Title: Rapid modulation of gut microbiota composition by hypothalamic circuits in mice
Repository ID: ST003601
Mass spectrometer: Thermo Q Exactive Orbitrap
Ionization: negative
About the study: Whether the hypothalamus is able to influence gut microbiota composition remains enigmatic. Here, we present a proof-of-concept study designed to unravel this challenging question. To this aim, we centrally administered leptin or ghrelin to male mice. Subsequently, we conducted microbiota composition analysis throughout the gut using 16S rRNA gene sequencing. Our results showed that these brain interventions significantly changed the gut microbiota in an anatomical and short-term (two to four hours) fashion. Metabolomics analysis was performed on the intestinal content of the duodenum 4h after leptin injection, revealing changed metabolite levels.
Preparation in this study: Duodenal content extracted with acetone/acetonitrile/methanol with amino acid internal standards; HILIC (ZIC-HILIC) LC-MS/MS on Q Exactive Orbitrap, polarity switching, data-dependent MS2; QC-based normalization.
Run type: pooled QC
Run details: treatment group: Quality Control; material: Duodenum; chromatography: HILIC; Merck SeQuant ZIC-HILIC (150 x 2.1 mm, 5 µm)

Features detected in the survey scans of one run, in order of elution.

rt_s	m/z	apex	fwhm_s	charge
469	304.9649	4.2e5	13	-
469	276.0359	2.9e5	19	-
469	113.0258	2.8e5	23	-
469	690.3197	2.6e5	10	-
469	336.9290	2.3e5	13	-
469	338.9262	2.1e5	13	-
469	273.0201	1.5e5	36	-
469	183.0053	1.1e5	29	-
469	138.8613	1.0e5	32	-
469	256.9490	1.0e5	19	-
469	254.9509	8.9e4	16	-
469	283.2634	8.5e4	13	-
469	723.4795	8.2e4	29	-
469	467.3008	6.7e4	36	-
469	245.9472	5.4e4	29	-
472	243.0622	6.1e5	13	-
472	71.0139	5.0e5	20	-
472	227.1406	3.7e5	13	-
472	220.0831	1.9e5	23	-
472	321.0463	1.7e5	16	-
472	253.0314	1.4e5	23	-
472	243.0118	1.1e5	16	-
472	153.0318	6.9e4	33	-
472	91.0186	6.9e4	39	-
472	126.0321	6.8e4	82	-
475	204.1247	5.4e5	13	-
475	245.9842	3.7e5	23	-
475	146.9398	1.3e5	43	-
475	226.0128	8.5e4	32	-
478	242.0520	6.4e5	26	-
478	314.2084	5.0e5	16	-
478	190.9293	3.8e5	43	-
478	217.0302	3.5e5	17	-
478	326.2085	1.2e5	13	-
478	114.0208	4.2e4	17	-
478	150.9927	3.5e4	17	-
478	182.9226	3.3e4	17	-
482	155.0109	4.3e5	10	-
482	171.1150	1.4e5	10	-
482	510.3283	1.2e5	13	-
485	64.9702	1.1e5	13	-
485	79.9570	3.9e4	13	-
488	150.0241	6.9e4	30	-
488	90.9861	2.9e4	30	-
492	524.2983	3.5e5	13	-
492	256.0937	1.1e5	13	-
492	348.1928	1.0e5	20	-
495	385.2456	3.2e5	13	-
495	143.0361	8.2e4	30	-
495	499.2910	3.2e4	23	-
495	171.0673	1.5e4	13	-
498	397.2458	4.0e5	13	1
498	358.1982	2.9e5	13	-
498	441.2717	1.4e5	13	-
498	526.3234	1.3e5	10	-
498	514.3239	1.0e5	13	-
502	174.0998	5.4e5	10	-
502	344.2192	5.3e5	16	1
502	332.1648	2.4e5	13	1
502	372.2140	2.3e5	10	-
502	429.2718	6.3e4	23	-
502	676.3402	6.2e4	19	-
502	327.2332	4.6e4	55	-
505	213.1249	2.6e5	13	-
505	334.1771	2.3e5	9	-
505	778.5627	1.9e5	13	1
505	592.2253	1.5e5	16	-
505	528.2821	8.0e4	22	-
505	268.0825	7.9e4	16	-
505	571.3471	7.0e4	29	-
505	156.0675	2.5e4	26	-
508	248.1140	3.3e5	13	-
508	144.1041	2.6e5	13	-
508	188.0936	2.4e5	16	-
508	166.9947	2.0e5	48	-
508	273.0200	1.7e5	16	-
508	182.9977	1.6e5	103	-
508	229.0059	1.3e5	90	-
508	455.2472	1.1e5	13	-
508	140.0114	6.4e4	22	-
508	91.0194	4.3e4	48	-
511	184.0753	7.1e5	16	1
511	211.0940	3.5e5	13	-
511	238.1298	3.3e5	13	-
511	182.9810	1.7e5	38	-
511	195.1013	1.3e5	13	-
511	185.0573	3.1e4	22	-
514	137.1057	6.5e5	9	-
514	357.2146	6.2e5	9	1
514	318.1494	6.0e5	13	-
514	427.2566	5.1e5	13	-
514	129.0206	4.9e5	19	-
514	237.0255	4.6e5	13	-
514	101.0254	4.5e5	13	-
514	99.0095	4.4e5	13	-
514	261.1241	3.1e5	9	-
514	276.0175	3.0e5	9	-
514	255.0723	2.9e5	13	-
514	383.2301	2.4e5	16	-
514	111.0101	2.3e5	16	-
514	456.2826	2.0e5	16	-
514	298.1771	1.9e5	16	-
514	498.2918	1.7e5	35	-
514	486.2924	1.3e5	19	-
514	362.1752	1.3e5	16	-
514	262.1293	1.3e5	19	-
514	120.0137	1.3e5	19	-
514	405.2145	1.2e5	16	-
514	412.2198	1.1e5	13	-
514	500.3090	1.0e5	19	-
514	461.2401	9.3e4	19	-
514	176.0938	9.3e4	13	-
514	567.3521	9.2e4	16	-
514	449.2045	9.2e4	13	-
514	403.2017	7.9e4	32	-
514	269.0875	7.5e4	16	-
514	128.9609	6.8e4	19	-
514	132.0136	6.3e4	29	-
514	138.0320	5.2e4	26	-
514	168.0678	4.8e4	9	-
514	92.0351	4.6e4	29	-
514	433.2122	3.5e4	29	-
514	133.0517	3.4e4	19	-
517	68.9958	5.4e5	42	-
517	289.0690	2.8e5	13	-
517	227.1407	2.7e5	22	-
517	415.2564	2.2e5	16	-
517	130.9312	1.3e5	26	-
517	172.9587	1.0e5	19	-
517	327.0938	9.2e4	13	-
517	140.0365	5.2e4	32	-
517	116.9084	4.8e4	29	-
517	159.0673	4.7e4	45	-
517	82.9465	4.2e4	29	-
517	158.0580	4.0e4	29	-
521	242.0521	4.1e5	13	-
521	294.6012	4.1e5	13	-
521	578.2466	3.3e5	13	-
521	71.0139	3.3e5	35	-
521	496.2734	2.3e5	13	-
521	238.0206	2.1e5	13	-
521	857.6786	2.0e5	10	-
521	482.2984	1.7e5	13	-
521	66.0097	1.7e5	48	-
521	135.9722	1.6e5	26	-
521	80.9656	1.6e5	16	-
521	146.9397	1.5e5	13	-
521	232.9316	1.4e5	23	-
521	442.2673	1.4e5	19	-
521	228.9825	1.0e5	32	-
521	178.9782	8.0e4	135	-
521	183.0052	7.7e4	109	-
521	183.0004	6.8e4	29	-
521	522.2698	6.3e4	13	-
521	139.0048	5.7e4	26	-
521	124.9562	5.5e4	29	-
521	233.9305	4.9e4	16	-
521	118.9053	4.9e4	26	-
521	447.2277	4.6e4	16	-
521	528.2371	3.7e4	13	-
521	156.0063	3.6e4	13	-
521	155.0473	3.3e4	45	-
521	163.0413	3.3e4	22	-
524	387.2249	6.0e5	10	-
524	423.2013	5.4e5	13	-
524	237.1014	4.6e5	16	-
524	82.9723	4.2e5	29	-
524	468.2828	3.7e5	13	-
524	91.0275	3.0e5	35	-
524	425.1984	2.0e5	20	-
524	354.1261	1.5e5	13	-
524	239.0983	1.3e5	16	-
524	513.3034	8.6e4	23	-
524	182.9778	5.6e4	52	-
524	398.1523	5.1e4	13	-
524	129.0320	3.6e4	45	-
524	153.0316	3.2e4	16	-
524	666.1629	2.3e4	35	-
527	366.1804	7.1e5	13	-
527	437.2171	6.8e5	16	1
527	401.2407	5.7e5	16	1
527	316.1880	5.2e5	13	-
527	352.1648	4.1e5	13	-
527	124.0165	2.8e5	13	-
527	368.1775	2.8e5	13	-
527	687.5397	2.1e5	10	-
527	94.0053	5.0e4	35	-
527	453.3044	4.5e4	65	-
530	379.1755	3.6e5	10	-
530	343.1989	3.4e5	13	-
530	233.0968	3.4e5	16	-
530	211.0021	3.1e5	20	-
530	245.0069	2.2e5	16	-
530	413.2404	2.2e5	13	-
530	228.0107	2.2e5	16	-
530	443.2512	2.2e5	13	-
530	440.2514	2.0e5	19	-
530	429.2357	1.8e5	36	-
530	166.0652	1.5e5	10	-
530	226.0127	1.1e5	42	-
530	194.0135	8.9e4	20	-
530	177.0299	8.3e4	71	-
530	390.1706	8.0e4	16	-
530	170.8718	7.1e4	23	-
530	173.0826	4.5e4	42	-
533	283.0782	6.1e5	10	-
533	271.0852	4.7e5	20	-
533	358.1987	4.1e5	26	-
533	192.0342	3.2e5	26	-
533	393.1907	3.1e5	16	1
533	136.8644	3.0e5	125	-
533	174.0467	1.7e5	16	-
533	187.8617	1.5e5	16	-
533	425.1630	1.3e5	13	-
533	176.0437	1.2e5	16	-
533	212.9991	1.2e5	16	-
533	340.1108	1.1e5	20	-
533	304.1335	9.6e4	26	-
533	472.2774	9.5e4	16	-
533	152.9875	6.4e4	93	-
533	197.0132	6.3e4	29	-
533	247.0040	5.4e4	16	-
533	403.3069	3.4e4	42	-
533	191.0106	3.2e4	62	-
537	344.1829	6.4e5	20	-
537	415.2201	5.2e5	13	-
537	135.0324	2.7e5	23	-
537	389.1859	1.3e5	13	-
537	285.0612	9.2e4	13	-
540	566.3468	4.5e5	13	-
543	94.0121	4.3e4	68	-
547	267.1114	6.9e5	10	-
547	134.8960	3.1e5	20	-
547	80.9778	3.1e5	13	-
547	431.2511	2.9e5	16	-
547	91.0274	2.9e5	42	-
547	288.9751	2.9e5	26	-
547	467.2272	2.2e5	13	-
547	200.9554	2.1e5	26	-
547	217.1198	1.5e5	10	-
547	328.1878	9.3e4	42	-
547	82.9544	9.2e4	26	-
547	80.9946	8.8e4	16	-
547	84.9766	8.0e4	20	-
547	394.1752	7.0e4	20	-
547	80.9557	6.5e4	32	-
547	539.3179	5.5e4	26	-
550	130.9585	6.9e5	13	-
550	221.9033	6.7e5	48	-
550	181.0727	6.2e5	13	-
550	301.0961	5.3e5	13	-
550	348.1601	5.1e5	10	-
550	145.0154	3.7e5	48	-
550	308.1382	3.5e5	23	-
550	132.9556	3.3e5	16	-
550	275.0536	3.0e5	13	-
550	185.0230	2.2e5	16	-
550	428.2519	2.0e5	23	-
550	162.8323	1.7e5	16	-
550	153.8698	1.7e5	10	-
550	381.2146	1.7e5	23	-
550	248.1140	1.5e5	13	-
550	155.8669	1.1e5	10	-
550	458.2616	1.0e5	38	-
550	310.1352	9.5e4	32	-
550	177.9139	9.0e4	61	-
550	190.0189	7.8e4	23	-
550	136.8929	7.8e4	23	-
550	174.0134	7.6e4	80	-
550	118.0060	7.3e4	55	-
550	227.0235	5.7e4	20	-
550	178.0520	4.2e4	29	-
553	309.1126	6.6e5	13	-
553	201.8028	5.6e5	29	-
553	176.0291	4.1e5	45	-
553	514.2839	3.9e5	58	1
553	272.1613	3.4e5	26	-
553	208.9864	3.0e5	42	-
553	223.9004	2.7e5	48	-
553	338.1489	2.7e5	32	-
553	92.9287	2.1e5	16	-
553	168.9821	1.9e5	35	-
553	191.0205	1.8e5	23	-
553	207.8373	1.4e5	26	-
553	94.9259	1.4e5	19	-
553	296.9814	1.3e5	29	-
553	96.9705	1.3e5	29	-
553	284.1615	1.2e5	19	-
553	371.2301	9.3e4	16	-
553	222.9034	7.2e4	58	-
553	203.7997	6.5e4	19	-
556	287.0077	4.1e5	13	-
556	162.8333	2.8e5	26	-
556	83.0256	2.2e5	99	-
556	210.9839	1.6e5	141	-
556	85.0299	1.3e5	13	-
556	500.2718	1.2e5	16	-
556	88.9886	1.2e5	32	-
556	530.2812	1.0e5	13	-
556	91.9907	9.5e4	42	-
556	125.0257	8.0e4	19	-
556	139.0049	7.7e4	58	-
559	101.0254	6.6e5	13	-
559	68.9958	5.7e5	29	-
559	134.8663	5.7e5	125	-
559	215.0421	5.3e5	16	-
559	135.0323	3.2e5	29	-
559	395.0964	3.2e5	13	-
559	243.0550	3.2e5	13	-
559	263.0173	1.6e5	13	-
559	327.0935	1.3e5	13	-
559	180.9006	8.6e4	48	-
559	205.0360	7.2e4	87	-
559	104.9550	4.8e4	29	-
559	160.7886	4.7e4	19	-
559	310.9315	3.9e4	26	-
563	352.1645	5.9e5	13	-
563	160.8362	2.6e5	29	-
563	317.0644	2.2e5	22	-
563	354.1616	1.9e5	16	-
563	355.1990	1.4e5	16	-
563	295.1062	7.9e4	13	-
563	290.0725	5.3e4	13	-
563	145.0630	4.4e4	26	-
566	302.1719	4.7e5	22	1
566	272.0619	4.5e5	16	-
566	159.8797	3.1e5	22	-
566	256.8217	3.0e5	13	-
566	185.8665	2.4e5	19	-
566	219.8458	2.3e5	26	-
566	160.8503	2.3e5	35	-
566	258.1091	2.2e5	13	-
566	221.8428	2.0e5	16	-
566	138.9718	2.0e5	32	-
566	141.8691	1.5e5	16	-
566	255.0721	1.4e5	13	-
566	340.1459	1.1e5	29	-
566	194.1042	8.8e4	86	-
566	453.2122	7.2e4	22	-
566	162.8954	6.7e4	42	-
566	225.0829	6.7e4	16	-
566	121.0056	6.4e4	141	-
566	119.9482	6.3e4	26	-
569	409.1858	4.7e5	13	-
569	411.1474	3.9e5	10	-
569	375.1707	3.7e5	10	-
569	258.8185	3.4e5	32	-
569	253.8267	2.9e5	32	-
569	432.1921	2.6e5	13	-
569	223.0859	2.0e5	16	-
569	261.8128	1.9e5	13	-
569	161.8767	1.8e5	22	-
569	135.9721	1.6e5	58	-
569	444.2461	1.4e5	29	-
569	146.9397	1.2e5	26	-
569	143.8661	1.1e5	32	-
569	302.0549	1.1e5	13	-
569	84.0096	7.5e4	119	-
569	197.0229	7.0e4	61	-
569	361.0904	6.7e4	13	-
569	160.8980	5.0e4	61	-
569	127.8711	4.8e4	32	-
569	155.8753	4.5e4	32	-
572	299.0982	4.0e5	13	-
572	291.0664	3.2e5	16	-
572	454.2668	2.2e5	26	-
572	415.2198	2.0e5	19	-
572	316.0886	1.9e5	10	-
572	146.0834	1.8e5	13	-
572	131.0725	6.6e4	93	-
572	126.8822	6.2e4	35	-
572	118.0061	6.1e4	67	-
572	84.9912	4.6e4	64	-
575	293.1140	6.1e5	13	-
575	130.9585	4.9e5	29	-
575	132.9557	1.8e5	26	-
575	102.9578	1.2e5	42	-
575	460.2217	1.2e5	23	-
575	238.0207	9.6e4	29	-
575	172.8688	8.7e4	35	-
575	118.9053	7.5e4	77	-
575	126.0210	6.8e4	29	-
575	138.0321	6.1e4	89	-
575	116.9084	5.8e4	29	-
575	140.0365	5.4e4	32	-
575	219.9636	5.3e4	26	-
575	480.2217	3.8e4	13	-
579	210.9322	7.0e5	16	-
579	116.0730	6.8e5	16	-
579	86.0001	5.4e5	93	-
579	235.9538	5.0e5	13	-
579	172.9588	5.0e5	16	-
579	82.9546	4.2e5	35	-
579	385.2091	3.7e5	13	-
579	316.1514	3.0e5	16	-
579	290.1178	2.1e5	13	-
579	133.0101	2.0e5	29	-
579	403.2199	2.0e5	10	-
579	209.9348	1.9e5	13	-
579	170.8718	1.4e5	16	-
